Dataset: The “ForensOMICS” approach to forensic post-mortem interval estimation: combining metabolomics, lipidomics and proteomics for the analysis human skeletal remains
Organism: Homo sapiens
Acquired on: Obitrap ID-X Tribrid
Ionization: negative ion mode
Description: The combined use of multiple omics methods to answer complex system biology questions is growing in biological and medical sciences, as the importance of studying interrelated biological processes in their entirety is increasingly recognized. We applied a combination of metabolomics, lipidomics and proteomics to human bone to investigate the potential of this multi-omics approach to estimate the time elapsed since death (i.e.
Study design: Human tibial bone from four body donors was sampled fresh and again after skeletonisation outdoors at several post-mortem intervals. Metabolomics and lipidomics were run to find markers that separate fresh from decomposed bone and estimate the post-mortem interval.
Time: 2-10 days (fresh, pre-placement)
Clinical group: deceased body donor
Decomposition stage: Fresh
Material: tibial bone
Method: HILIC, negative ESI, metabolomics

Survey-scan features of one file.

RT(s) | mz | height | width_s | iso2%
101 | 381.176 | 4.8e4 | 9 | -
101 | 651.345 | 4.7e4 | 9 | -
101 | 451.230 | 4.6e4 | 11 | -
101 | 465.245 | 4.2e4 | 9 | -
101 | 423.199 | 3.8e4 | 5 | -
101 | 388.146 | 3.5e4 | 5 | -
102 | 390.161 | 1.0e5 | 4 | -
102 | 392.975 | 9.1e4 | 4 | -
102 | 428.213 | 8.9e4 | 6 | -
102 | 427.180 | 6.3e4 | 4 | -
102 | 445.205 | 6.3e4 | 6 | -
102 | 456.971 | 6.2e4 | 5 | -
102 | 401.202 | 6.2e4 | 8 | -
102 | 537.266 | 6.1e4 | 5 | -
102 | 718.120 | 6.1e4 | 3 | -
102 | 511.286 | 5.8e4 | 12 | -
102 | 384.224 | 5.8e4 | 7 | -
102 | 711.367 | 5.5e4 | 5 | -
102 | 407.168 | 5.5e4 | 5 | -
102 | 459.183 | 5.4e4 | 4 | -
102 | 393.153 | 5.3e4 | 4 | -
102 | 624.333 | 5.1e4 | 6 | -
102 | 446.179 | 5.1e4 | 5 | -
102 | 683.369 | 5.0e4 | 8 | -
102 | 684.117 | 4.5e4 | 2 | -
102 | 467.189 | 4.5e4 | 6 | -
102 | 497.333 | 4.2e4 | 6 | -
102 | 504.243 | 4.0e4 | 4 | -
102 | 563.243 | 3.8e4 | 5 | -
102 | 450.234 | 3.4e4 | 6 | -
102 | 522.982 | 1.1e5 | 5 | -
102 | 514.323 | 9.6e4 | 4 | -
102 | 383.192 | 7.6e4 | 10 | -
102 | 424.964 | 6.3e4 | 6 | -
102 | 518.989 | 6.2e4 | 3 | -
102 | 362.167 | 6.1e4 | 4 | -
102 | 411.186 | 5.1e4 | 4 | -
102 | 555.312 | 4.7e4 | 10 | -
102 | 447.221 | 4.7e4 | 8 | -
102 | 530.987 | 4.6e4 | 5 | -
